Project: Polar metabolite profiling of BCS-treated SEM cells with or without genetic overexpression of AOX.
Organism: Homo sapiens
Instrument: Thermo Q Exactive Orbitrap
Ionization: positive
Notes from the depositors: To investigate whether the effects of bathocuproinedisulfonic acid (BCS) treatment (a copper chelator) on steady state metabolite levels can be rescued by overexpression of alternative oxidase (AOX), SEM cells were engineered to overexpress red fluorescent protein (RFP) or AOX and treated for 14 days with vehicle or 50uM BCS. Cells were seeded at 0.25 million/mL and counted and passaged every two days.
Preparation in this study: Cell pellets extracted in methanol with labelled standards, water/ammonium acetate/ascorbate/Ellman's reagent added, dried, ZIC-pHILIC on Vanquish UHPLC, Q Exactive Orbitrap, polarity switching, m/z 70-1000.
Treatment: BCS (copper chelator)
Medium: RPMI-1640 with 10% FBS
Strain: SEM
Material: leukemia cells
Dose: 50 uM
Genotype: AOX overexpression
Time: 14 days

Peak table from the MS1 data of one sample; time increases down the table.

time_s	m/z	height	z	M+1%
361	332.146	3.9e4	-	-
361	297.241	3.8e4	-	-
363	176.139	5.2e5	-	-
363	162.076	3.4e5	-	-
363	139.113	2.2e5	-	-
363	194.084	1.7e5	-	-
363	187.180	1.7e5	-	-
363	139.124	1.7e5	-	-
363	173.055	1.5e5	-	-
363	139.075	1.1e5	-	-
363	346.147	8.9e4	-	-
363	274.273	7.9e4	-	-
363	142.086	7.5e4	-	-
363	209.153	7.3e4	-	-
363	482.403	7.0e4	-	-
363	319.080	6.6e4	-	-
363	196.126	6.3e4	-	-
363	152.070	5.8e4	-	-
363	73.065	5.7e4	-	-
363	147.091	5.6e4	-	-
363	248.169	5.2e4	-	-
363	284.040	4.8e4	-	-
363	247.087	3.9e4	-	-
364	134.117	2.4e5	-	-
364	794.540	7.7e4	-	-
364	113.071	7.1e4	-	-
364	493.074	6.3e4	-	-
364	156.029	5.4e4	-	-
364	434.332	5.2e4	-	-
364	141.091	4.8e4	-	-
366	132.098	2.4e5	-	-
366	210.060	2.0e5	-	-
366	516.036	1.7e5	-	-
366	370.231	1.5e5	-	-
366	185.164	1.1e5	-	-
366	74.086	8.9e4	-	-
366	200.128	7.3e4	-	-
366	116.070	6.4e4	-	-
366	137.112	5.5e4	-	-
366	87.104	5.1e4	-	-
366	326.252	5.1e4	-	-
366	396.964	5.0e4	-	-
366	283.077	3.9e4	-	-
367	91.107	1.8e5	-	-
367	196.060	1.6e5	-	-
367	133.099	1.6e5	-	-
367	227.183	1.0e5	-	-
367	300.200	8.1e4	-	-
367	517.419	7.4e4	-	-
367	193.158	7.1e4	-	-
367	512.104	6.3e4	-	-
367	281.139	5.9e4	-	-
367	211.132	5.3e4	-	-
367	175.148	4.8e4	-	-
367	137.096	4.3e4	-	-
369	320.076	2.1e5	-	-
369	155.054	1.5e5	-	-
369	90.066	1.2e5	-	-
369	203.081	7.6e4	-	-
369	300.063	7.4e4	-	-
369	336.325	5.6e4	-	-
369	410.163	4.9e4	-	-
369	759.211	4.4e4	-	-
369	295.056	4.2e4	-	-
369	159.112	4.0e4	-	-
370	90.055	2.5e5	-	-
370	157.170	1.5e5	-	-
370	323.143	1.4e5	-	-
370	377.248	9.5e4	-	-
370	415.027	9.0e4	-	-
370	433.037	7.3e4	-	-
370	115.075	5.9e4	-	-
370	533.441	5.9e4	-	-
370	283.189	4.8e4	-	-
372	338.087	1.0e5	-	-
372	330.160	8.0e4	-	-
372	215.066	7.4e4	-	-
372	188.128	5.8e4	-	-
372	383.215	5.8e4	-	-
372	101.071	5.2e4	-	-
372	267.194	4.4e4	-	-
373	138.076	3.5e5	-	-
373	247.166	3.1e5	-	-
373	256.175	8.8e4	-	-
373	162.112	4.4e4	-	-
373	216.195	4.0e4	-	-
375	146.980	2.9e5	-	-
375	72.044	1.9e5	-	-
375	221.091	1.2e5	-	-
375	342.058	8.9e4	-	-
375	145.072	6.2e4	-	-
375	115.094	5.6e4	-	-
375	782.952	4.7e4	-	-
375	195.137	4.3e4	-	-
375	515.411	4.3e4	-	-
376	216.086	2.0e5	-	-
376	337.103	7.1e4	-	-
376	239.086	6.5e4	-	-
376	248.148	5.8e4	-	-
376	253.154	5.4e4	-	-
376	165.113	5.2e4	-	-
376	308.068	5.1e4	-	-
376	304.247	3.9e4	-	-
378	100.112	5.9e5	1	9
378	165.087	3.0e5	-	-
378	294.081	1.9e5	-	-
378	293.097	1.2e5	-	-
378	156.064	1.1e5	-	-
378	249.107	7.5e4	-	-
378	193.133	6.4e4	-	-
378	204.106	6.3e4	-	-
378	104.059	6.0e4	-	-
378	319.092	4.5e4	-	-
378	144.102	4.1e4	-	-
379	143.081	3.0e5	-	-
379	160.017	2.6e5	-	-
379	403.302	5.5e4	-	-
379	297.133	5.1e4	-	-
379	216.122	4.5e4	-	-
381	144.080	1.3e5	-	-
381	151.056	8.4e4	-	-
381	207.159	4.5e4	-	-
381	156.122	4.3e4	-	-
381	182.190	4.1e4	-	-
382	103.058	4.1e5	-	-
382	156.066	2.2e5	-	-
382	146.060	2.1e5	-	-
382	150.064	7.3e4	-	-
382	157.064	5.8e4	-	-
382	91.039	4.9e4	-	-
382	254.107	4.3e4	-	-
382	152.070	4.1e4	-	-
382	394.350	4.0e4	-	-
384	159.091	1.9e5	-	-
384	151.057	8.7e4	-	-
384	130.065	7.4e4	-	-
384	108.060	5.9e4	-	-
384	121.086	5.1e4	-	-
384	227.078	4.7e4	-	-
385	119.081	3.4e5	-	-
385	184.108	1.7e5	-	-
385	172.133	1.6e5	-	-
385	118.065	1.4e5	-	-
385	107.065	1.3e5	-	-
385	132.080	1.2e5	-	-
385	157.078	9.0e4	-	-
385	237.195	6.5e4	-	-
385	267.195	4.7e4	-	-
385	143.072	4.4e4	-	-
385	210.112	4.3e4	-	-
385	502.242	3.8e4	-	-
386	100.112	5.8e5	-	-
386	155.075	1.9e5	-	-
386	772.962	1.0e5	-	-
386	820.910	6.3e4	-	-
386	111.059	5.5e4	-	-
386	434.332	5.0e4	-	-
386	648.457	4.0e4	-	-
386	253.179	3.9e4	-	-
388	137.045	4.4e5	-	-
388	157.071	2.3e5	-	-
388	156.077	1.4e5	-	-
388	186.076	1.0e5	-	-
388	150.052	7.2e4	-	-
388	172.067	6.9e4	-	-
388	170.060	6.1e4	-	-
388	188.128	5.0e4	-	-
389	804.936	1.4e5	1	41
389	156.080	6.4e4	-	-
389	124.024	5.6e4	-	-
389	171.076	4.0e4	-	-
389	279.179	3.9e4	-	-
389	156.082	3.8e4	-	-
391	408.969	1.6e5	-	-
391	258.169	3.9e4	-	-
392	178.086	6.4e4	-	-
392	136.075	4.0e4	-	-
394	141.066	2.0e5	-	-
394	159.076	1.7e5	-	-
394	118.122	1.6e5	-	-
394	391.001	7.1e4	-	-
394	211.096	4.1e4	-	-
395	367.003	3.0e5	-	-
395	166.071	1.4e5	-	-
395	436.929	8.3e4	-	-
395	293.040	8.0e4	-	-
395	217.081	5.4e4	-	-
395	147.076	4.7e4	-	-
395	215.138	4.2e4	-	-
395	369.000	4.1e4	-	-
395	684.194	4.0e4	-	-
395	315.121	3.9e4	-	-
397	185.128	1.1e5	-	-
397	388.985	8.8e4	-	-
397	282.119	8.0e4	-	-
397	196.133	4.3e4	-	-
397	424.943	4.2e4	-	-
397	373.278	4.0e4	-	-
398	234.076	5.1e5	-	-
398	178.122	4.3e5	1	13
398	90.091	3.2e5	-	-
398	214.070	3.1e5	-	-
398	232.081	2.7e5	-	-
398	124.024	6.4e4	-	-
398	165.113	4.6e4	-	-
401	375.005	1.1e5	-	-
401	210.100	5.5e4	-	-
401	228.097	5.1e4	-	-
403	359.011	2.1e5	-	-
403	203.175	1.4e5	-	-
403	212.102	1.0e5	-	-
403	150.112	4.8e4	-	-
405	102.127	6.2e5	-	-
405	304.050	1.7e5	-	-
405	146.044	8.9e4	-	-
405	202.016	5.0e4	-	-
405	166.107	4.4e4	-	-
405	189.993	3.8e4	-	-
406	174.039	4.1e5	-	-
406	814.927	4.0e5	-	-
406	173.164	1.9e5	-	-
406	165.087	1.8e5	-	-
406	204.134	9.0e4	-	-
406	153.053	6.5e4	-	-
406	121.086	5.7e4	-	-
406	162.168	4.9e4	-	-
406	190.034	4.1e4	-	-
406	415.999	4.0e4	-	-
408	205.104	3.7e5	-	-
408	232.042	2.1e5	-	-
408	182.027	1.2e5	-	-
408	190.012	7.2e4	-	-
408	372.990	6.9e4	-	-
409	444.377	1.9e5	-	-
409	145.072	1.5e5	-	-
409	721.500	1.4e5	-	-
409	134.081	1.4e5	-	-
409	133.072	1.3e5	-	-
411	161.164	5.3e5	-	-
411	227.086	2.0e5	-	-
411	214.032	1.2e5	-	-
411	159.149	7.8e4	-	-
411	261.120	4.3e4	-	-
412	345.085	2.1e5	1	23
414	120.060	5.0e4	-	-
415	300.068	2.6e5	-	-
415	278.086	1.3e5	-	-
415	124.024	1.1e5	-	-
415	247.042	4.6e4	-	-
417	148.097	2.5e5	-	-
417	166.097	9.0e4	-	-
417	202.118	7.5e4	-	-
417	286.248	4.4e4	-	-
417	200.055	4.3e4	-	-
417	336.139	4.0e4	-	-
418	397.143	2.4e5	1	15
418	130.086	1.7e5	-	-
418	115.123	5.2e4	-	-
420	214.143	4.5e5	1	13
420	120.062	7.3e4	-	-
420	316.041	6.7e4	-	-
420	112.099	4.3e4	-	-
421	358.195	7.2e4	-	-
421	374.985	4.5e4	-	-
421	505.383	4.5e4	-	-
423	84.044	3.1e5	-	-
423	103.039	2.2e5	-	-
423	440.941	1.0e5	-	-
423	120.070	9.1e4	-	-
423	157.133	8.1e4	-	-
423	85.028	7.6e4	-	-
423	166.122	6.3e4	-	-
423	380.993	4.8e4	-	-
424	146.165	3.0e5	-	-
424	367.091	1.9e5	-	-
424	224.039	1.1e5	-	-
424	457.302	7.2e4	-	-
424	162.008	7.2e4	-	-
424	183.061	7.0e4	-	-
424	174.997	6.7e4	-	-
424	234.982	5.1e4	-	-
424	309.040	5.1e4	-	-
424	89.107	4.3e4	-	-
426	181.028	3.6e5	-	-
426	140.002	1.7e5	-	-
426	206.077	1.4e5	-	-
426	124.024	1.3e5	-	-
426	461.357	1.3e5	-	-
426	222.054	9.1e4	-	-
426	120.069	7.7e4	-	-
426	142.035	5.6e4	-	-
426	147.091	4.3e4	-	-
426	362.042	4.2e4	-	-
427	241.079	3.2e5	-	-
427	159.185	1.6e5	-	-
427	204.043	1.4e5	-	-
427	177.087	9.4e4	-	-
427	132.095	8.9e4	-	-
427	129.138	8.8e4	-	-
427	445.381	5.3e4	-	-
427	184.144	5.1e4	-	-
427	338.154	4.7e4	-	-
429	413.139	2.2e5	-	-
429	410.966	1.3e5	-	-
429	433.136	8.5e4	-	-
429	227.065	8.4e4	-	-
429	227.102	7.2e4	-	-
430	404.959	5.7e5	-	-
430	189.087	5.5e5	1	7
430	205.118	4.4e5	-	-
430	245.076	3.8e5	-	-
430	776.959	3.0e5	1	40
430	299.083	2.7e5	-	-
430	158.044	2.6e5	-	-
430	325.062	2.1e5	-	-
430	287.086	2.0e5	-	-
430	754.976	1.8e5	-	-
430	205.081	1.6e5	-	-
430	280.089	1.5e5	-	-
430	486.061	1.4e5	-	-
430	201.087	1.3e5	-	-
430	162.076	1.2e5	-	-
430	358.123	1.0e5	-	-
430	283.079	1.0e5	-	-
430	228.097	9.6e4	-	-
430	267.108	9.5e4	-	-
430	279.057	8.8e4	-	-
430	353.096	8.3e4	-	-
430	792.932	8.1e4	-	-
430	216.097	8.0e4	-	-
430	149.070	7.7e4	-	-
430	406.955	7.5e4	-	-
430	196.096	7.0e4	-	-
430	188.055	7.0e4	-	-
430	371.190	6.7e4	-	-
430	168.076	6.3e4	-	-
430	429.998	6.0e4	-	-
430	271.092	6.0e4	-	-
430	253.129	5.0e4	-	-
432	182.048	6.3e5	-	-
432	190.107	5.2e5	-	-
432	157.060	3.4e5	-	-
432	276.070	3.3e5	-	-
432	261.144	3.3e5	-	-
432	653.099	3.3e5	1	40
432	187.107	3.2e5	-	-
432	346.053	2.8e5	-	-
432	123.096	2.8e5	-	-
432	207.062	2.6e5	-	-
432	222.097	2.6e5	-	-
432	559.994	2.5e5	-	-
432	217.118	2.5e5	-	-
432	274.079	2.3e5	-	-
432	217.081	2.3e5	-	-
432	164.091	2.3e5	-	-
432	258.107	2.1e5	-	-
432	128.034	2.0e5	-	-
432	297.068	1.9e5	-	-
432	230.113	1.7e5	-	-
432	101.107	1.6e5	-	-
432	141.066	1.5e5	-	-
432	172.060	1.3e5	-	-
432	171.076	1.2e5	-	-
432	144.065	1.2e5	-	-
432	244.081	1.2e5	-	-
432	146.027	1.2e5	-	-
432	158.027	1.1e5	-	-
432	184.060	9.9e4	-	-
432	258.072	9.8e4	-	-
432	377.164	9.7e4	-	-
432	415.079	9.5e4	-	-
432	561.990	9.0e4	-	-
432	601.332	8.5e4	-	-
432	208.063	8.2e4	-	-
432	409.084	8.2e4	-	-
432	243.097	7.9e4	-	-
432	187.071	7.1e4	-	-
432	154.049	6.8e4	-	-
432	188.091	5.6e4	-	-
432	140.034	5.3e4	-	-
432	170.081	4.8e4	-	-
432	207.123	4.0e4	-	-
433	168.011	6.0e5	-	-
433	247.092	5.4e5	1	10
433	434.933	5.0e5	-	-
433	167.081	5.0e5	-	-
433	319.019	4.3e5	-	-
433	320.076	4.1e5	-	-
433	387.101	3.8e5	-	-
433	259.092	3.5e5	-	-
433	348.993	3.2e5	-	-
433	249.107	2.9e5	-	-
433	433.106	2.3e5	-	-
433	324.038	2.2e5	-	-
433	542.959	2.1e5	-	-
433	784.950	2.0e5	-	-
433	176.037	2.0e5	-	-
433	640.030	1.7e5	-	-
433	213.087	1.4e5	-	-
433	294.081	1.3e5	-	-
